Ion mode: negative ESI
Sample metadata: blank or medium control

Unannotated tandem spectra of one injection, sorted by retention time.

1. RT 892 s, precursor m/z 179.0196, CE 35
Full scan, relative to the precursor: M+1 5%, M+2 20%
MZ | RA
65.013 | 100
65.997 | 52
93.008 | 5
108.019 | 18
109.003 | 79
136.014 | 49
152.008 | 5
161.044 | 5
161.993 | 4
179.022 | 8

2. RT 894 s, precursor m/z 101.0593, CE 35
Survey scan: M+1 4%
MZ | RA
56.994 | 14
57.033 | 2
58.028 | 3
60.008 | 2
60.992 | 29
72.992 | 1
73.028 | 4
99.041 | 1
101.059 | 100

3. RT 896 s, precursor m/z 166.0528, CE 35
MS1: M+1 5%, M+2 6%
MZ | RA
79.956 | 32
80.964 | 2
90.008 | 2
166.053 | 100

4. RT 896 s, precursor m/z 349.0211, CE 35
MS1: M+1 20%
MZ | RA
157.014 | 7
165.019 | 100
190.014 | 9
206.010 | 5
266.021 | 10
293.032 | 14
294.015 | 23
321.026 | 11
349.020 | 28

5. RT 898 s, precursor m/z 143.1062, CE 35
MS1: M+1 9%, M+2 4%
MZ | RA
57.033 | 1
59.012 | 2
71.012 | 1
71.049 | 1
73.028 | 4
83.049 | 2
85.028 | 1
87.007 | 2
89.013 | 1
97.064 | 2
99.044 | 6
99.080 | 4
99.924 | 3
100.002 | 6
113.023 | 1
115.038 | 1
125.059 | 3
143.106 | 100

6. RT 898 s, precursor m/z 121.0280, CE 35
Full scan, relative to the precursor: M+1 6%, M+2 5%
MZ | RA
65.997 | 17
66.033 | 1
76.038 | 1
79.956 | 1
93.033 | 9
94.028 | 6
94.992 | 18
121.028 | 100

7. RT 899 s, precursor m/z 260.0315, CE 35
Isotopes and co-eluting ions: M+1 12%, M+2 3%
MZ | RA
190.014 | 100
217.026 | 40

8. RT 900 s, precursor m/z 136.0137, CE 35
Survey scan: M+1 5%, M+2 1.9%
MZ | RA
65.013 | 34
65.997 | 74
93.008 | 13
109.003 | 5
109.941 | 24
136.014 | 100

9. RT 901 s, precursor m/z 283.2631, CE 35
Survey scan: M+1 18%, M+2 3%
MZ | RA
109.940 | 1
190.014 | 1
256.037 | 4
283.263 | 100

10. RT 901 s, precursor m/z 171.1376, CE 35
MZ | RA
59.012 | 2
65.997 | 2
71.049 | 2
83.049 | 2
89.013 | 3
96.959 | 4
100.986 | 2
111.080 | 6
125.096 | 2
127.075 | 13
127.111 | 6
130.086 | 3
142.964 | 4
144.019 | 15
145.003 | 2
145.014 | 2
153.090 | 6
171.138 | 100

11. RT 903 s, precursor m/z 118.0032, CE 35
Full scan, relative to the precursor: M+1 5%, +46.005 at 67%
MZ | RA
59.012 | 1
65.997 | 7
73.028 | 2
74.023 | 2
74.031 | 3
74.035 | 1
78.957 | 1
91.028 | 1
94.992 | 2
118.003 | 100

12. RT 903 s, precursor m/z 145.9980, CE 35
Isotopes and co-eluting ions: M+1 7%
MZ | RA
59.012 | 5
61.987 | 7
65.997 | 100
87.007 | 4
102.008 | 8
145.998 | 41

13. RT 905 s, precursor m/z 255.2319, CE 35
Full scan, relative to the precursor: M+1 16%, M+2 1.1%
MZ | RA
254.919 | 1
255.175 | 1
255.232 | 100
255.287 | 1

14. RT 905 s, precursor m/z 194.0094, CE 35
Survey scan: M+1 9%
MZ | RA
65.997 | 100
102.008 | 42
166.014 | 4
194.009 | 91

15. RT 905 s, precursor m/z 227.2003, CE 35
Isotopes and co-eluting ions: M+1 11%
MZ | RA
73.028 | 2
101.928 | 3
102.008 | 4
118.003 | 2
128.024 | 2
128.939 | 3
137.939 | 2
140.008 | 5
156.030 | 4
157.998 | 3
172.014 | 4
183.030 | 5
185.009 | 2
198.016 | 3
199.024 | 3
200.009 | 3
201.005 | 7
227.201 | 100

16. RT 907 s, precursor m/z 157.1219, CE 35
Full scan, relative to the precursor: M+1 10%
MZ | RA
83.012 | 1
90.970 | 7
102.008 | 17
113.059 | 5
113.096 | 2
130.003 | 4
157.122 | 100

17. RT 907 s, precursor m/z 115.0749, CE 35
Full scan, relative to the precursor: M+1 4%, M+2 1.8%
MZ | RA
59.012 | 5
71.012 | 3
71.049 | 24
72.044 | 3
72.052 | 1
74.023 | 2
74.992 | 4
87.055 | 1
97.028 | 3
98.023 | 3
115.075 | 100

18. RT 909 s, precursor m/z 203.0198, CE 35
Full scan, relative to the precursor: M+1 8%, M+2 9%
MZ | RA
77.013 | 24
89.013 | 7
105.008 | 12
121.003 | 31
132.019 | 5
133.003 | 34
148.998 | 25
160.014 | 7
176.009 | 100

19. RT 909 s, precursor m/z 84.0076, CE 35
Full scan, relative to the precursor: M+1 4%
MZ | RA
63.987 | 27
84.008 | 100

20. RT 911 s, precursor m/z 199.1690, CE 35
MZ | RA
101.013 | 2
102.008 | 3
117.008 | 2
126.008 | 7
128.024 | 2
131.035 | 2
137.096 | 2
154.003 | 5
154.958 | 2
155.035 | 2
155.106 | 13
157.014 | 2
171.006 | 2
172.014 | 4
173.010 | 3
181.998 | 28
183.002 | 2
199.169 | 100

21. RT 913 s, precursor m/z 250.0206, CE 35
MZ | RA
93.008 | 7
109.003 | 19
136.014 | 4
136.998 | 9
166.053 | 18
180.004 | 100
180.029 | 24
206.009 | 7
207.015 | 12
207.041 | 8
222.053 | 7

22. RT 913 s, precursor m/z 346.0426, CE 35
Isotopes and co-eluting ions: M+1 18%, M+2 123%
MZ | RA
180.030 | 5
190.015 | 20
205.025 | 7
206.009 | 38
260.032 | 5
276.026 | 100
286.011 | 7
319.032 | 10

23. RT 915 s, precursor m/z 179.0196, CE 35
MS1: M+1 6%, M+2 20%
MZ | RA
65.013 | 100
65.997 | 58
108.019 | 17
109.003 | 82
136.014 | 47
152.008 | 5
179.022 | 9

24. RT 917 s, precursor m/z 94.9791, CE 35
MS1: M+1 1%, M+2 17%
MZ | RA
76.969 | 100
94.979 | 67

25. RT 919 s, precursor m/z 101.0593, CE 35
MZ | RA
56.994 | 17
57.033 | 1
58.028 | 3
60.007 | 2
60.992 | 30
73.028 | 3
99.041 | 1
101.059 | 100

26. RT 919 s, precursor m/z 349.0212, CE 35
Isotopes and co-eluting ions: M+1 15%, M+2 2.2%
MZ | RA
157.014 | 7
165.019 | 100
190.014 | 8
206.010 | 4
266.021 | 11
293.032 | 13
294.015 | 21
321.026 | 11
349.020 | 25

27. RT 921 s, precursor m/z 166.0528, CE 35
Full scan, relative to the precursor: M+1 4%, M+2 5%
MZ | RA
79.956 | 31
80.964 | 3
90.008 | 2
166.053 | 100

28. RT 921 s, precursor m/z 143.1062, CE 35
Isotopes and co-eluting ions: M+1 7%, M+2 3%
MZ | RA
57.033 | 1
59.012 | 2
71.012 | 1
71.049 | 1
73.028 | 3
83.049 | 2
85.028 | 1
87.007 | 2
89.013 | 2
97.064 | 2
99.044 | 7
99.080 | 3
99.924 | 2
100.003 | 6
100.039 | 1
100.075 | 1
125.059 | 2
143.106 | 100

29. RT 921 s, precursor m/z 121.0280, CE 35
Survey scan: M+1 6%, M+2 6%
MZ | RA
65.997 | 16
79.956 | 2
93.033 | 9
94.028 | 6
94.992 | 21
121.028 | 100

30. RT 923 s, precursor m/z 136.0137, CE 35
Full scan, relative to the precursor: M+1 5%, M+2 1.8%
MZ | RA
65.013 | 34
65.997 | 77
93.008 | 12
109.003 | 5
109.940 | 24
136.014 | 100

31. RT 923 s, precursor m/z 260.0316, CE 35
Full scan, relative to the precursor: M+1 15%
MZ | RA
190.014 | 100
217.026 | 38

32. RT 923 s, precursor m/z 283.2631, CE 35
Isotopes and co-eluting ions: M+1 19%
MZ | RA
135.943 | 1
190.015 | 1
256.037 | 5
265.180 | 1
283.263 | 100

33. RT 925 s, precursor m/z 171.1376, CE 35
MZ | RA
59.012 | 2
65.997 | 2
73.028 | 2
89.013 | 3
96.958 | 3
99.080 | 2
100.986 | 2
109.064 | 2
111.080 | 7
127.075 | 13
127.111 | 7
130.085 | 2
142.964 | 4
144.019 | 15
145.003 | 2
145.014 | 2
153.091 | 6
171.138 | 100

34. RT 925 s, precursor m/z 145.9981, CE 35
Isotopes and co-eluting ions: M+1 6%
MZ | RA
61.987 | 5
65.997 | 100
102.008 | 9
145.998 | 47

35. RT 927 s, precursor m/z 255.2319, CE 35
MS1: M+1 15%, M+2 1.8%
MZ | RA
254.918 | 1
255.232 | 100
255.287 | 1

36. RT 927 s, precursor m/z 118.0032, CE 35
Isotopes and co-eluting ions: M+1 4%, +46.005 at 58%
MZ | RA
59.010 | 1
59.012 | 2
65.997 | 9
70.896 | 1
71.979 | 1
72.008 | 1
73.028 | 1
74.023 | 3
74.031 | 2
77.939 | 1
94.992 | 2
118.003 | 100

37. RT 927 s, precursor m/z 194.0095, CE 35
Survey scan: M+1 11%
MZ | RA
65.997 | 100
102.008 | 45
194.009 | 91

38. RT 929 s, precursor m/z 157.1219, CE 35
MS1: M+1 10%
MZ | RA
83.012 | 1
90.970 | 6
102.008 | 18
113.059 | 5
113.095 | 2
130.003 | 4
157.122 | 100

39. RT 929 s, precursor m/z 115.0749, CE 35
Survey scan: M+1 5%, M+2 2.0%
MZ | RA
59.012 | 4
71.012 | 2
71.049 | 25
72.044 | 2
74.023 | 3
74.992 | 3
89.013 | 1
97.028 | 3
98.023 | 3
115.075 | 100

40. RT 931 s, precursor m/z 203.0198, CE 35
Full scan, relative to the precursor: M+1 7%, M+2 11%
MZ | RA
77.013 | 24
89.013 | 8
105.008 | 12
121.003 | 29
132.019 | 5
133.003 | 36
148.998 | 23
160.014 | 8
176.009 | 100

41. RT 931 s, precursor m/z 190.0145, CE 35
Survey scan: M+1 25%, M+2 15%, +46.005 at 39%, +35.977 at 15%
MZ | RA
61.039 | 1
65.997 | 2
77.072 | 1
87.007 | 1
111.007 | 2
112.012 | 1
114.008 | 1
126.101 | 1
136.014 | 2
136.997 | 2
164.009 | 1
190.014 | 100

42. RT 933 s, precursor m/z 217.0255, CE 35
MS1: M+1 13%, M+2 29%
MZ | RA
190.014 | 100
217.026 | 23

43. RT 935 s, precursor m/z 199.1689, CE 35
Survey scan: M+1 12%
MZ | RA
73.028 | 2
101.013 | 2
102.008 | 4
117.008 | 2
126.008 | 8
128.024 | 2
131.035 | 2
137.095 | 3
154.003 | 6
154.958 | 2
155.106 | 13
172.013 | 2
172.026 | 3
172.997 | 2
173.010 | 3
181.998 | 32
183.001 | 3
199.169 | 100

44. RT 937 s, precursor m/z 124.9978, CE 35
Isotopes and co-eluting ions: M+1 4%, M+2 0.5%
MZ | RA
124.998 | 100
125.034 | 1

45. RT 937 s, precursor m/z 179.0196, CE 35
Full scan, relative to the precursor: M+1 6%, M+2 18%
MZ | RA
65.013 | 100
65.997 | 55
93.008 | 7
108.019 | 17
109.003 | 85
136.014 | 51
152.009 | 6
179.022 | 9

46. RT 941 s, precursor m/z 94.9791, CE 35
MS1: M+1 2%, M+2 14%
MZ | RA
76.969 | 100
94.979 | 71

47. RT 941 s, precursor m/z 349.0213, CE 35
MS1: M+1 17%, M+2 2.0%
MZ | RA
157.014 | 6
165.019 | 100
190.014 | 8
266.021 | 11
293.032 | 14
294.016 | 22
321.027 | 9
349.021 | 29

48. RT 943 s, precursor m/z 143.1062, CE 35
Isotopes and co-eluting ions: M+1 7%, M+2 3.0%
MZ | RA
59.012 | 1
71.012 | 1
71.049 | 1
73.028 | 2
74.023 | 1
83.049 | 2
87.007 | 2
89.013 | 2
97.064 | 2
99.044 | 6
99.080 | 2
99.924 | 3
100.003 | 5
100.039 | 1
100.076 | 1
113.023 | 1
125.059 | 3
143.106 | 100

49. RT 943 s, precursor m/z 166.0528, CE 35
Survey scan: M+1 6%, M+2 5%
MZ | RA
68.994 | 1
79.956 | 30
80.964 | 3
90.008 | 2
166.053 | 100

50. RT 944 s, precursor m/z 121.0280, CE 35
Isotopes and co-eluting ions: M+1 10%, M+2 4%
MZ | RA
65.997 | 19
66.033 | 1
93.033 | 10
94.028 | 7
94.992 | 22
121.028 | 100

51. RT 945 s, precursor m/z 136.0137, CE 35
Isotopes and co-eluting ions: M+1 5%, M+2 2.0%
MZ | RA
65.013 | 32
65.997 | 76
93.008 | 12
109.003 | 5
109.940 | 18
136.014 | 100

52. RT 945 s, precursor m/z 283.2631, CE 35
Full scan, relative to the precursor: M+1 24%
MZ | RA
190.015 | 1
229.027 | 1
256.036 | 4
283.263 | 100

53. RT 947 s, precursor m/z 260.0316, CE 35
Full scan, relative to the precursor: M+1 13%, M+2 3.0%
MZ | RA
190.015 | 100
217.026 | 38

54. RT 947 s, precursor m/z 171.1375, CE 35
MZ | RA
59.012 | 2
89.013 | 2
96.959 | 3
99.080 | 2
100.986 | 1
109.064 | 2
111.080 | 5
116.024 | 2
125.095 | 2
127.075 | 12
127.112 | 7
130.086 | 2
142.964 | 3
144.019 | 16
145.003 | 2
145.014 | 2
153.090 | 6
171.138 | 100

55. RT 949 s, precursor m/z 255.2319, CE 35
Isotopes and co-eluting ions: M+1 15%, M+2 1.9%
MZ | RA
255.232 | 100
255.287 | 1

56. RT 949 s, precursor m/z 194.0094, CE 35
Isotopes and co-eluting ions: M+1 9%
MZ | RA
65.997 | 97
102.008 | 44
166.015 | 5
194.009 | 100

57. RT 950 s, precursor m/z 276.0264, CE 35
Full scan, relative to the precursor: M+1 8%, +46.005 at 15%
MZ | RA
180.031 | 6
190.015 | 17
205.026 | 16
206.010 | 100
276.027 | 12

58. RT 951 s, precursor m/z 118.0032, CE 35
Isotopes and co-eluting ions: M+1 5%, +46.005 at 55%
MZ | RA
59.012 | 1
65.997 | 8
73.028 | 1
74.023 | 3
74.031 | 2
94.992 | 2
118.003 | 100

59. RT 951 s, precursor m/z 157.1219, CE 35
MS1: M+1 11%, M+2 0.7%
MZ | RA
65.013 | 1
83.012 | 1
90.970 | 6
102.008 | 18
113.059 | 5
113.095 | 2
130.003 | 5
157.122 | 100

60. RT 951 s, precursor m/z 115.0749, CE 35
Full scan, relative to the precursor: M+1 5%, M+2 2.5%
MZ | RA
59.012 | 4
69.033 | 1
71.012 | 3
71.049 | 23
72.044 | 3
73.028 | 1
74.023 | 2
74.992 | 3
89.013 | 2
97.028 | 4
98.023 | 4
115.075 | 100

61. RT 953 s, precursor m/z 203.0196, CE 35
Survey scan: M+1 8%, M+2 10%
MZ | RA
77.013 | 23
89.013 | 10
105.008 | 12
121.003 | 31
132.019 | 4
133.003 | 35
148.013 | 5
148.998 | 24
160.014 | 9
176.009 | 100

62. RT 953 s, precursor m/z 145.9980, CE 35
MZ | RA
59.012 | 7
61.987 | 8
65.997 | 100
87.007 | 4
102.008 | 8
145.998 | 50

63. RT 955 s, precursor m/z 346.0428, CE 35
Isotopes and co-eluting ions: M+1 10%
MZ | RA
180.030 | 5
190.015 | 20
205.025 | 7
206.010 | 37
260.032 | 5
276.027 | 100
286.010 | 7
319.032 | 8

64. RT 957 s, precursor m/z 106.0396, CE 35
MZ | RA
63.961 | 4
64.018 | 8
65.013 | 17
106.040 | 100

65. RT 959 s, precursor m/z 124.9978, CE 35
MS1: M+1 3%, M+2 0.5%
MZ | RA
52.924 | 1
58.945 | 1
75.974 | 1
81.008 | 1
82.094 | 1
124.998 | 100

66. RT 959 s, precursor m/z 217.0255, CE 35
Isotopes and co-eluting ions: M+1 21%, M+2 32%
MZ | RA
190.014 | 100
217.026 | 24

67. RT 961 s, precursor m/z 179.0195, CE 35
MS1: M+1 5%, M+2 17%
MZ | RA
65.013 | 100
65.997 | 54
93.008 | 5
108.019 | 18
109.003 | 82
136.014 | 48
152.008 | 6
179.022 | 8

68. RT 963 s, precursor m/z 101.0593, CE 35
MZ | RA
56.994 | 20
58.028 | 2
60.008 | 2
60.992 | 31
73.028 | 3
99.041 | 2
101.059 | 100

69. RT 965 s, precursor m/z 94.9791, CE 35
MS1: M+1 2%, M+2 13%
MZ | RA
76.969 | 100
94.979 | 68

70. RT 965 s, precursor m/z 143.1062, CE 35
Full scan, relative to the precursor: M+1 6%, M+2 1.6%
MZ | RA
57.033 | 1
59.012 | 1
71.049 | 1
73.028 | 3
83.049 | 1
85.028 | 1
87.007 | 2
89.013 | 1
97.064 | 2
99.044 | 5
99.080 | 3
99.924 | 2
100.002 | 6
100.039 | 1
113.023 | 1
115.039 | 1
125.059 | 2
143.106 | 100

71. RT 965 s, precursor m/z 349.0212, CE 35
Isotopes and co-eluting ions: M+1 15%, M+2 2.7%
MZ | RA
157.014 | 6
165.019 | 100
190.014 | 8
206.009 | 4
266.021 | 11
293.032 | 14
294.015 | 23
321.026 | 10
349.020 | 29

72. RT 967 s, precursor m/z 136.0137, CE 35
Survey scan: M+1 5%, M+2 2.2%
MZ | RA
65.013 | 33
65.997 | 76
93.008 | 12
109.003 | 4
109.940 | 23
136.014 | 100

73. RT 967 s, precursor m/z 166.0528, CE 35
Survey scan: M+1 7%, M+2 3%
MZ | RA
79.956 | 33
80.964 | 2
90.008 | 2
166.053 | 100

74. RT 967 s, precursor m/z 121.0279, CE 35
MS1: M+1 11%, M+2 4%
MZ | RA
65.997 | 17
66.033 | 1
79.956 | 1
93.033 | 8
94.028 | 7
94.992 | 26
121.028 | 100
